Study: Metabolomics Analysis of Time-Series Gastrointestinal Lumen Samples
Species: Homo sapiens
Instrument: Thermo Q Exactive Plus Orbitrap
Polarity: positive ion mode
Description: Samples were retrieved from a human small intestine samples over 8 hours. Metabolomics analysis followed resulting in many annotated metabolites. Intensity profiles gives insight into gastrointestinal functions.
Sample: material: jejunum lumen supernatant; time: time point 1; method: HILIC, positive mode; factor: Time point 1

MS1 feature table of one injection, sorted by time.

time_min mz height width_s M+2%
8.81 495.1499 1.4e5 4 -
8.81 322.1879 1.4e5 2 -
8.81 75.1000 1.2e6 9 -
8.81 116.1073 1.1e6 9 -
8.81 288.2037 5.0e5 3 -
8.81 390.1982 2.9e5 3 -
8.81 183.0867 2.2e5 3 -
8.81 657.3602 1.6e5 3 -
8.81 200.1925 1.3e5 9 -
8.82 83.0605 7.2e5 2 -
8.82 265.1772 1.9e5 3 -
8.84 136.0799 5.7e5 1 -
8.85 60.0447 6.6e5 67 -
8.85 177.0252 2.7e5 5 -
8.85 180.0439 2.3e5 5 -
8.86 102.1280 1.3e6 5 -
8.86 83.0605 7.4e5 6 -
8.86 214.1460 6.6e5 11 -
8.86 382.1707 3.6e5 4 -
8.86 214.0364 3.4e5 3 -
8.86 88.0696 3.3e5 2 -
8.86 361.1544 2.2e5 5 -
8.86 325.1136 1.9e5 6 -
8.86 90.0743 1.5e5 3 -
8.86 434.1402 1.4e5 2 -
8.86 214.1163 1.4e5 5 -
8.86 362.1564 1.4e5 3 -
8.87 155.0431 2.0e6 3 -
8.87 136.0800 2.0e6 2 -
8.87 158.0620 1.7e6 3 -
8.87 72.0810 1.6e6 5 -
8.87 87.0634 1.5e6 2 -
8.87 381.0803 1.0e6 4 8
8.87 141.1390 7.2e5 83 -
8.87 495.2095 3.8e5 3 -
8.87 430.2782 2.7e5 3 -
8.87 91.2746 2.2e5 8 -
8.87 157.0557 2.0e5 3 -
8.87 478.1965 2.0e5 2 -
8.87 475.1780 1.8e5 2 -
8.87 91.2764 1.4e5 4 -
8.88 135.0816 1.6e6 3 7
8.88 173.0617 9.7e5 3 -
8.88 115.1233 9.5e5 8 -
8.88 152.0830 7.9e5 3 -
8.88 493.1966 7.0e5 3 -
8.88 105.0741 6.6e5 3 -
8.88 88.0697 5.3e5 2 -
8.88 446.2984 4.7e5 3 -
8.88 218.1141 4.4e5 2 -
8.88 175.0743 4.0e5 3 -
8.88 89.0759 4.0e5 3 -
8.88 707.2233 3.8e5 3 -
8.88 600.3845 3.1e5 3 -
8.88 107.0866 2.9e5 3 -
8.88 260.1978 2.2e5 3 -
8.88 440.1469 1.6e5 5 -
8.88 258.0801 1.4e5 4 -
8.89 148.0608 1.3e6 3 -
8.89 150.0734 6.8e5 3 -
8.89 90.0916 5.4e5 14 -
8.89 525.1233 2.5e5 4 -
8.89 130.0502 2.1e5 3 -
8.89 84.0446 1.7e5 4 -
8.89 537.1606 1.5e5 4 -
8.89 345.1160 1.5e5 3 -
8.89 369.1104 1.4e5 2 -
8.89 132.0627 1.3e5 2 -
8.89 195.0438 4.6e5 6 -
8.89 142.0042 2.1e5 14 -
8.89 197.0564 1.9e5 6 -
8.90 224.1136 3.4e5 3 -
8.90 473.3092 2.2e5 3 -
8.91 241.0800 4.9e5 3 -
8.91 504.1936 3.1e5 5 -
8.91 246.0956 2.7e5 4 -
8.92 219.0981 7.7e5 3 -
8.92 201.0874 4.8e5 3 -
8.92 431.3853 2.3e5 87 -
8.93 376.1724 4.4e5 2 -
8.93 716.8522 1.6e5 2 -
8.93 398.1543 1.5e5 2 -
8.93 532.2252 1.3e5 4 -
8.94 74.0942 2.2e5 9 -
8.94 159.0768 1.8e5 3 -
8.94 176.1035 4.5e5 3 -
8.94 198.0856 3.7e5 3 -
8.97 188.1761 3.4e5 3 -
8.97 112.0953 2.2e5 47 -
8.98 118.0654 2.1e6 2 -
8.98 115.1233 8.4e5 3 -
8.98 144.9826 8.3e5 156 -
8.98 707.2231 2.3e5 3 -
8.98 122.0967 8.3e5 5 -
8.98 367.1223 5.1e5 4 -
8.98 389.1860 1.9e5 6 -
8.98 494.8128 1.6e5 21 -
8.98 433.0940 1.6e5 7 -
8.99 72.0810 1.6e6 5 -
9.00 101.0793 4.8e5 16 -
9.00 214.0357 4.0e5 6 -
9.00 70.0654 2.3e5 24 -
9.01 214.1126 1.7e5 14 -
9.03 388.1823 8.9e5 16 -
9.03 95.0494 5.1e5 5 -
9.03 440.1469 1.5e5 4 -
9.03 141.9589 1.4e5 11 -
9.03 360.1510 1.5e6 9 -
9.04 214.0293 3.3e5 2 -
9.04 365.2190 2.2e5 4 -
9.04 349.1111 1.6e5 3 -
9.04 444.7342 1.5e5 3 -
9.05 75.0999 1.2e6 6 -
9.05 60.0447 6.0e5 5 -
9.05 74.1082 2.0e5 11 -
9.06 122.0967 8.9e5 21 -
9.06 196.1806 1.3e5 6 -
9.08 90.0916 7.0e5 8 -
9.08 131.1295 1.4e5 3 -
9.09 72.0810 1.8e6 4 -
9.09 77.0388 1.7e6 50 -
9.09 116.1073 9.6e5 6 -
9.09 115.1233 8.5e5 5 -
9.09 214.0338 6.4e5 4 -
9.09 95.0494 5.1e5 10 -
9.09 531.3263 3.7e5 3 -
9.10 83.0605 7.5e5 6 -
9.10 345.2254 3.8e5 4 -
9.10 214.0711 2.9e5 29 -
9.11 118.0656 2.1e6 2 -
9.11 90.9769 2.3e5 16 -
9.11 461.2221 1.8e5 3 -
9.11 266.1670 1.6e5 4 -
9.14 117.1389 3.4e5 44 -
9.14 388.2565 3.3e5 3 -
9.14 394.1654 1.5e5 3 -
9.14 170.0123 1.5e5 2 -
9.14 495.2209 1.5e5 2 -
9.15 90.0916 7.8e5 8 -
9.15 609.3253 1.4e5 3 -
9.16 214.0301 4.7e5 3 -
9.16 74.0942 1.9e5 7 -
9.16 635.3527 1.4e5 2 -
9.16 532.2247 1.3e5 3 -
9.17 407.1283 1.4e6 3 2
9.17 183.0867 3.1e5 4 -
9.17 504.1937 2.9e5 4 -
9.17 390.1980 3.5e5 4 -
9.18 214.0355 4.2e5 3 -
9.18 433.0942 1.7e5 7 -
9.19 72.0810 1.9e6 6 -
9.19 60.0447 6.3e5 9 -
9.20 86.0966 1.1e6 4 -
9.20 214.1475 6.5e5 6 -
9.20 103.1232 4.8e5 3 -
9.21 102.1280 1.3e6 7 -
9.21 83.0606 7.0e5 3 -
9.21 198.1773 2.0e5 5 -
9.21 77.0388 1.7e6 24 -
9.22 214.1505 4.4e5 9 -
9.22 214.1442 4.1e5 2 -
9.24 75.1000 1.0e6 4 -
9.24 115.1233 7.7e5 7 -
9.24 83.0606 6.7e5 3 -
9.25 214.1126 1.6e5 5 -
9.26 95.0494 5.4e5 16 -
9.26 486.2810 3.3e5 4 -
9.26 213.2286 1.5e5 4 -
9.26 142.0041 2.1e5 22 -
9.29 439.1435 1.0e6 3 3
9.29 407.1284 8.0e5 3 -
9.29 214.1449 5.2e5 5 -
9.29 60.0447 7.2e5 7 -
9.31 527.1598 1.5e6 6 -
9.31 377.1975 2.7e5 4 -
9.32 198.1774 1.8e5 6 -
9.32 319.1620 1.7e5 2 -
9.32 545.3076 1.5e5 3 -
9.33 72.0810 1.9e6 7 -
9.33 388.1824 1.3e6 4 3
9.33 360.1510 2.1e6 5 -
9.33 137.0640 1.9e6 2 -
9.33 83.0606 7.1e5 7 -
9.33 528.1632 3.4e5 5 -
9.33 325.1137 1.8e5 8 -
9.33 707.2231 1.7e5 3 -
9.33 632.3155 1.6e5 2 -
9.34 114.0917 5.9e5 36 -
9.34 381.0804 4.1e5 4 -
9.34 96.0810 3.2e5 47 -
9.34 523.1450 1.9e5 4 -
9.34 213.2283 1.6e5 10 -
9.34 214.9572 1.5e5 4 -
9.34 345.2255 1.4e5 9 -
9.34 479.1813 3.3e5 3 -
9.36 214.1484 6.9e5 9 -
9.36 417.2470 4.2e5 3 -
9.36 189.1604 2.1e5 3 -
9.36 228.1967 1.6e5 81 -
9.36 403.2310 1.4e5 3 -
9.37 214.0347 5.6e5 7 -
9.37 543.3267 1.7e5 4 -
9.38 139.1234 1.8e6 7 -
9.38 102.1280 1.3e6 5 -
9.38 90.0916 9.0e5 10 -
9.38 440.2206 3.8e5 3 -
9.38 91.0584 2.6e5 13 -
9.38 435.7519 2.3e5 3 -
9.38 339.0670 1.7e5 5 -
9.38 136.0577 1.7e5 10 -
9.38 138.0674 1.4e5 8 -
9.39 115.1233 7.1e5 8 -
9.39 88.1123 6.8e5 35 -
9.39 523.7500 2.7e5 3 -
9.39 725.0124 1.9e5 3 -
9.39 828.4440 1.5e5 4 -
9.39 828.2980 1.5e5 3 -
9.39 725.2635 1.4e5 2 -
9.40 181.0280 7.9e5 9 -
9.40 429.7750 1.9e5 3 -
9.40 198.1773 1.8e5 3 -
9.40 119.0534 1.7e5 9 -
9.41 122.0967 7.7e5 3 -
9.41 586.3522 2.0e5 2 -
9.41 401.7259 1.5e5 2 -
9.43 375.2247 2.9e5 3 -
9.44 75.1000 1.0e6 3 -
9.45 102.1280 1.3e6 4 -
9.45 122.0967 7.7e5 3 -
9.46 407.1283 1.7e6 2 -
9.46 300.9872 1.6e5 9 -
9.47 137.0640 1.8e6 7 -
9.47 60.0447 7.0e5 23 -
9.47 214.1452 6.4e5 6 -
9.47 198.1774 2.0e5 6 -
9.47 142.0041 1.8e5 4 -
9.48 139.1233 1.8e6 14 -
9.48 102.1280 1.4e6 10 -
9.48 115.1233 8.3e5 4 -
9.48 88.1123 6.9e5 8 -
9.49 156.0772 9.8e5 9 -
9.49 142.9485 5.6e5 8 -
9.49 476.2728 1.8e5 3 -
9.49 295.1144 1.6e5 4 -
9.49 214.1162 1.4e5 5 -
9.49 110.0716 1.4e5 6 -
9.50 214.0676 1.8e5 18 -
9.51 90.0918 9.2e5 3 -
9.51 214.1507 4.2e5 4 -
9.51 237.0725 2.3e5 3 -
9.51 122.0967 8.0e5 19 -
9.51 373.2328 4.0e5 3 -
9.51 259.0544 3.2e5 3 -
9.51 470.7444 2.1e5 2 -
9.51 282.1306 1.9e5 2 -
9.52 407.1283 7.5e5 2 -
9.52 95.0494 5.2e5 3 -
9.53 214.1126 1.8e5 17 -
9.53 507.2241 1.4e5 2 -
9.54 83.0605 6.4e5 9 -
9.54 115.1029 6.3e5 2 -
9.54 389.2355 4.2e5 4 -
9.54 448.7017 1.5e5 3 -
9.55 540.7898 2.3e5 3 -
9.56 160.1023 9.9e5 10 -
9.56 115.1030 9.6e5 9 -
9.56 183.0907 4.5e5 12 -
9.56 114.0966 2.2e5 4 -
9.56 706.8452 2.2e5 3 -
9.56 162.1057 1.6e5 5 -
9.57 214.0330 6.5e5 17 -
9.57 95.0494 5.4e5 2 -
9.57 517.2745 2.5e5 2 -
9.57 192.1390 1.4e5 11 -
9.58 88.1123 6.4e5 14 -
9.58 101.0793 5.1e5 20 -
9.58 184.0739 1.7e5 17 -
9.58 115.1030 8.9e5 3 -
9.59 204.1455 6.3e5 4 -
9.59 183.1605 6.0e5 4 -
9.59 302.1227 2.0e5 3 -
9.59 142.0042 1.8e5 13 -
9.59 137.1418 1.5e5 4 -
9.59 123.1148 1.4e5 5 -
9.60 115.1233 7.8e5 8 -
9.60 176.1165 6.7e5 4 -
9.60 358.2697 3.1e5 2 -
9.60 363.3196 3.0e5 2 -
9.60 180.1507 2.9e5 4 -
9.60 199.0957 2.9e5 4 -
9.61 442.2180 2.7e5 2 -
9.61 344.2247 1.4e5 4 -
9.61 132.0919 1.3e5 2 -
9.62 111.0919 2.0e6 5 -
9.62 77.1092 2.8e5 3 -
9.62 180.1363 1.4e5 4 -
9.62 102.1280 1.5e6 2 -
9.62 90.0916 1.4e6 8 -
9.62 137.0639 6.6e5 2 -
9.62 196.1794 1.4e5 4 -
9.63 77.0388 1.7e6 9 -
9.63 214.0300 5.0e5 3 -
9.64 75.1001 9.1e5 3 -
9.64 116.1073 9.1e5 46 -
9.64 74.1087 1.6e5 5 -
9.65 78.0422 1.6e5 14 -
9.65 214.1160 1.5e5 11 -
9.66 74.0941 1.7e5 6 -
9.66 407.1280 1.6e5 4 -
9.67 92.1312 1.2e6 2 -
9.67 177.1454 1.1e6 3 -
9.67 130.0866 3.8e5 3 -
9.67 137.1528 2.0e5 3 -
9.67 569.7631 1.8e5 4 -
9.67 90.1186 1.6e5 2 -
9.67 137.1305 1.5e5 2 -
9.67 84.0810 1.5e5 3 -
9.67 529.1742 1.4e5 5 -
9.67 102.1280 1.5e6 7 -
9.67 147.1132 1.1e6 3 -
9.67 154.1571 6.3e5 3 -
9.67 91.1249 3.3e5 2 -
9.68 259.0544 3.0e5 2 -
9.68 199.1272 2.3e5 4 -
9.68 237.0723 1.9e5 2 -
9.69 522.2044 3.6e5 6 -
9.69 317.1941 1.8e5 2 -
9.69 457.2124 1.5e5 3 -
9.70 527.1597 9.7e5 8 -
9.70 528.3267 2.4e5 3 -
9.70 198.1772 2.0e5 2 -
9.71 117.0994 1.3e6 1 -
9.71 102.1281 1.3e6 6 -
9.71 246.1570 5.1e5 3 -
9.71 115.0869 1.5e5 2 -
9.72 117.0995 1.7e6 2 -
9.72 133.0975 6.7e5 3 -
9.72 214.1450 5.1e5 6 -
9.72 157.0921 4.9e5 3 -
9.72 72.0779 4.0e5 3 -
9.72 179.0743 2.0e5 3 -
9.72 134.1038 1.4e5 3 -
9.73 77.0387 1.7e6 4 -
9.73 218.1504 9.7e5 2 -
9.73 116.0709 4.9e5 3 -
9.73 671.2024 1.3e5 5 -
9.75 118.0656 1.7e6 3 -
9.75 90.0916 1.5e6 7 -
9.75 624.3121 1.8e5 3 -
9.76 402.2471 4.8e5 3 -
9.76 105.0450 2.1e5 45 -
9.77 214.1058 4.6e5 124 -
9.78 115.1233 7.0e5 3 -
9.79 111.0919 1.9e6 9 -
9.79 102.1280 1.4e6 6 -
9.79 142.0040 2.2e5 2 -
9.80 90.0916 1.7e6 6 -
9.80 83.0605 5.7e5 3 -
9.80 602.2956 1.4e5 2 -
9.81 115.1233 7.6e5 5 -
9.82 483.2756 2.4e5 4 -
9.83 88.1123 6.8e5 11 -
9.83 437.7437 4.0e5 3 -
9.83 214.9578 1.3e5 9 -
9.83 184.9861 2.1e6 6 -
9.83 77.0386 1.7e6 8 -
9.83 139.1233 1.4e6 15 -
9.83 143.9594 8.9e5 5 -
9.83 186.9815 8.6e5 5 -
9.83 140.9963 4.1e5 6 -
9.83 116.9722 3.7e5 6 -
9.83 98.9616 2.1e5 4 -
9.83 118.9676 1.7e5 4 -
9.83 535.2982 1.5e5 4 -
9.83 117.9800 1.4e5 6 -
9.84 145.9548 3.2e5 6 -
9.84 161.9700 2.8e5 5 -
9.84 355.6959 2.4e5 4 -
9.84 142.9916 1.4e5 5 -
9.84 188.9791 1.3e5 5 -
9.85 139.9883 5.8e5 5 -
9.85 83.0605 5.6e5 4 -
9.86 111.0920 1.9e6 19 -
9.86 486.2700 3.7e5 3 -
9.86 534.7968 2.6e5 3 -
9.86 141.9838 2.0e5 5 -
9.86 185.9895 1.3e5 4 -
9.86 75.1000 9.8e5 2 -
9.86 101.0793 4.6e5 22 -
9.87 333.2037 1.6e5 4 -
9.88 74.1087 1.6e5 6 -
9.88 78.0422 1.5e5 15 -
9.89 114.0917 5.0e5 3 -
9.90 95.0494 6.1e5 22 -
9.90 100.1123 4.9e5 128 -
9.90 686.8236 1.5e5 2 -
9.90 232.1414 1.4e5 4 -
9.91 102.1280 1.5e6 3 -
9.91 115.1233 7.0e5 3 -
9.91 198.1773 2.1e5 9 -
